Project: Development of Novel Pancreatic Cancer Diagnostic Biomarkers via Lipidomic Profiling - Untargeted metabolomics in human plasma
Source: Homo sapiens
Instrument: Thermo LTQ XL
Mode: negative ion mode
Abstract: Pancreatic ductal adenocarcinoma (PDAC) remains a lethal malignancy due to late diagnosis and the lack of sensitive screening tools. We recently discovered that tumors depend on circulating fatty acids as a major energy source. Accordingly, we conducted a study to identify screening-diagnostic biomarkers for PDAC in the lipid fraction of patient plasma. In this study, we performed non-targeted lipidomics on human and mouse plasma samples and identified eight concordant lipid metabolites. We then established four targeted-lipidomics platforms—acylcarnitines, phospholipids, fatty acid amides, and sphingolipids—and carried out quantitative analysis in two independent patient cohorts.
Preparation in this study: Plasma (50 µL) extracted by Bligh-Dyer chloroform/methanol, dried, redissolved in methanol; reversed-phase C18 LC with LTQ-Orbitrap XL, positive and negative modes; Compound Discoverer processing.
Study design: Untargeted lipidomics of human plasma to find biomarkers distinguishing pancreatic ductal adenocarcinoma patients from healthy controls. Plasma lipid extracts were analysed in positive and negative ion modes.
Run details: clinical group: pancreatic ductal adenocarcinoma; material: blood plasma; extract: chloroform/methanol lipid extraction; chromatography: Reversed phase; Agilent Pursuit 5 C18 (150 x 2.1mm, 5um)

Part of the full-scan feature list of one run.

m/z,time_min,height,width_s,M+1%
249.0,1.25,4.8e5,5,-
269.1,1.29,5.6e5,12,-
157.0,1.29,5.4e5,8,-
89.0,1.30,6.5e5,13,-
147.0,1.31,4.7e5,8,-
103.0,1.32,2.5e5,5,-
91.0,1.35,1.0e6,6,-
167.0,1.35,3.4e5,6,-
280.0,1.35,3.3e5,4,-
150.9,1.36,3.9e5,17,-
210.8,1.36,2.1e5,8,-
152.9,1.37,3.9e5,16,-
449.1,1.37,3.0e5,3,-
129.1,1.40,5.3e5,6,-
171.1,1.44,3.8e5,5,-
199.8,1.48,1.9e5,13,-
160.8,1.50,6.6e5,24,-
162.8,1.50,6.1e5,25,-
322.2,1.50,2.7e5,4,-
164.8,1.50,2.1e5,12,-
197.8,1.57,4.1e5,23,-
195.8,1.58,3.1e5,53,-
242.2,1.62,4.6e5,7,-
278.2,1.62,1.9e5,4,-
315.1,1.67,4.7e5,8,-
324.2,1.68,1.8e5,3,-
257.1,1.70,1.1e7,8,12
410.2,1.70,4.4e6,14,22
412.2,1.70,1.4e6,14,20
239.1,1.70,5.3e5,6,-
241.1,1.78,8.6e5,7,-
420.2,1.79,3.4e6,12,23
374.2,1.79,4.2e5,12,-
338.2,1.79,1.9e5,5,-
344.0,1.87,3.2e5,74,-
164.8,1.90,1.4e5,4,-
152.9,1.95,2.6e5,36,-
92.9,1.95,2.3e5,45,-
199.8,1.95,1.9e5,26,-
150.9,1.98,2.6e5,36,-
331.1,2.07,6.6e5,9,-
351.1,2.07,4.8e5,9,-
293.2,2.07,4.2e6,10,18
329.2,2.07,2.2e6,9,17
239.1,2.07,5.5e5,11,-
353.1,2.07,1.6e5,4,-
236.1,2.08,2.1e5,11,-
191.1,2.10,4.7e5,10,-
420.2,2.17,1.8e5,15,-
91.0,2.18,7.2e5,10,-
164.9,2.18,1.6e5,6,-
154.9,2.18,1.4e5,25,-
164.9,2.22,1.7e5,5,-
255.8,2.33,1.7e5,25,-
221.8,2.34,1.0e5,18,-
187.1,2.34,9.6e4,50,-
164.9,2.43,2.1e5,37,-
257.8,2.43,1.8e5,25,-
219.8,2.43,1.5e5,24,-
105.0,2.43,1.3e5,54,-
170.9,2.43,1.2e5,32,-
213.0,2.43,1.1e5,51,-
311.2,2.47,7.0e4,2,-
267.1,2.51,1.3e5,7,-
481.3,2.63,1.1e5,7,-
233.1,2.65,1.1e5,4,-
175.0,2.66,2.1e5,61,-
160.9,2.66,7.0e4,3,-
91.0,2.68,5.2e5,5,-
265.1,2.68,3.1e5,8,-
89.0,2.68,5.9e4,7,-
233.1,2.70,1.8e5,3,-
201.1,2.75,7.8e4,32,-
233.2,2.76,2.7e5,5,-
238.9,2.76,7.6e4,17,-
113.0,2.86,8.2e5,95,-
215.2,2.86,1.1e5,14,-
242.9,2.86,6.5e4,24,-
239.2,2.90,8.5e4,6,-
390.2,2.95,1.0e5,6,-
239.1,2.98,5.3e5,5,11
311.2,3.00,1.9e5,13,-
181.0,3.01,1.2e5,40,-
391.3,3.15,7.6e6,7,25
427.3,3.15,2.6e6,7,25
429.3,3.15,7.9e5,7,25
91.0,3.15,4.0e5,13,-
454.3,3.15,3.2e5,6,-
459.3,3.15,3.1e5,8,-
449.3,3.15,2.9e5,8,-
451.3,3.15,8.9e4,2,-
395.2,3.22,1.5e5,6,-
325.2,3.26,2.6e5,9,-
241.2,3.26,1.6e5,6,-
295.2,3.26,1.6e5,7,-
105.0,3.26,7.7e4,21,-
229.2,3.27,1.2e5,87,-
293.2,3.28,2.0e5,6,-
250.1,3.28,1.0e6,6,15
343.2,3.32,1.3e5,9,-
323.2,3.38,5.0e5,6,-
313.1,3.38,4.4e5,5,-
315.1,3.38,1.6e5,5,-
181.0,3.38,1.1e5,32,-
249.0,3.38,7.0e4,14,-
277.2,3.40,1.3e5,5,-
390.2,3.40,8.5e4,7,-
267.2,3.41,8.7e4,3,-
339.2,3.46,2.5e5,8,-
297.2,3.46,2.4e5,9,-
321.2,3.47,5.3e5,6,-
81.0,3.47,9.1e4,5,-
322.2,3.50,8.6e4,4,-
243.2,3.53,1.7e5,40,-
257.2,3.57,2.0e5,53,-
512.3,3.59,2.0e5,5,-
586.3,3.60,1.1e5,5,-
213.0,3.62,6.5e4,4,-
145.1,3.62,5.7e4,8,-
319.2,3.65,4.1e5,5,23
355.2,3.65,8.7e4,4,-
422.3,3.69,2.0e5,4,-
538.3,3.72,4.9e5,5,27
473.3,3.72,4.1e5,6,27
269.2,3.72,1.1e5,9,-
528.3,3.72,9.1e4,4,-
378.2,3.72,9.0e4,4,-
271.2,3.81,2.1e5,60,-
249.1,3.81,1.7e5,5,-
215.2,3.81,7.6e4,25,-
364.3,3.81,7.0e4,2,-
612.3,3.83,2.0e5,5,-
349.2,3.84,5.3e5,5,17
524.3,3.84,3.0e5,5,28
588.3,3.85,3.7e5,6,31
500.3,3.88,2.7e5,5,-
564.3,3.90,1.0e6,5,29
295.2,3.90,1.5e5,5,-
476.3,3.91,3.3e5,4,-
285.2,3.91,2.8e5,25,-
554.3,3.91,9.6e4,3,-
201.1,3.91,8.8e4,52,-
215.2,3.91,7.4e4,9,-
187.1,3.92,1.0e5,51,-
379.2,3.99,1.8e5,4,-
173.1,4.00,1.6e5,96,-
369.2,4.00,1.1e5,4,-
311.3,4.00,7.1e4,9,-
321.2,4.02,1.0e5,2,-
295.2,4.05,6.4e4,2,-
590.3,4.06,9.3e4,4,-
566.3,4.06,7.7e4,4,-
530.3,4.08,1.6e5,8,-
540.3,4.11,2.7e6,6,27
452.3,4.14,2.4e5,5,24
383.2,4.17,1.9e5,6,-
145.1,4.17,6.7e4,5,-
201.1,4.18,8.6e4,6,-
297.2,4.18,3.2e5,5,-
313.3,4.18,2.4e5,5,-
566.3,4.19,8.7e5,5,30
478.3,4.20,1.5e5,3,-
301.2,4.22,4.0e5,4,-
229.2,4.22,9.5e4,7,-
243.2,4.22,8.7e4,13,-
271.2,4.25,2.0e6,4,17
389.2,4.25,2.8e5,3,-
269.2,4.25,7.9e4,5,-
299.3,4.26,2.8e5,13,-
334.3,4.26,1.7e5,3,-
277.2,4.28,2.1e5,4,-
409.3,4.31,7.3e4,3,-
524.3,4.32,6.6e4,2,-
187.1,4.33,5.4e4,4,-
297.2,4.36,2.2e5,6,-
360.3,4.36,1.5e5,3,-
113.0,4.39,6.5e5,13,-
253.2,4.39,2.8e5,3,-
341.3,4.39,2.8e5,9,-
465.3,4.39,2.2e5,6,-
181.0,4.39,1.3e5,10,-
495.3,4.39,1.1e5,3,-
325.3,4.39,1.1e5,16,-
339.3,4.39,9.9e4,13,-
353.3,4.39,9.8e4,8,-
327.2,4.42,2.7e6,5,24
363.2,4.43,1.3e6,4,25
365.2,4.43,4.2e5,5,23
283.2,4.43,1.6e5,4,-
395.2,4.43,1.5e5,4,-
393.3,4.43,8.0e4,2,-
659.5,4.46,1.3e5,4,-
568.4,4.47,1.1e5,2,-
339.2,4.49,2.4e5,3,-
349.3,4.51,2.3e6,3,20
303.2,4.51,1.2e6,5,21
351.3,4.51,7.3e5,3,-
391.3,4.52,7.7e5,4,-
509.3,4.52,2.5e5,5,-
393.3,4.52,2.5e5,3,-
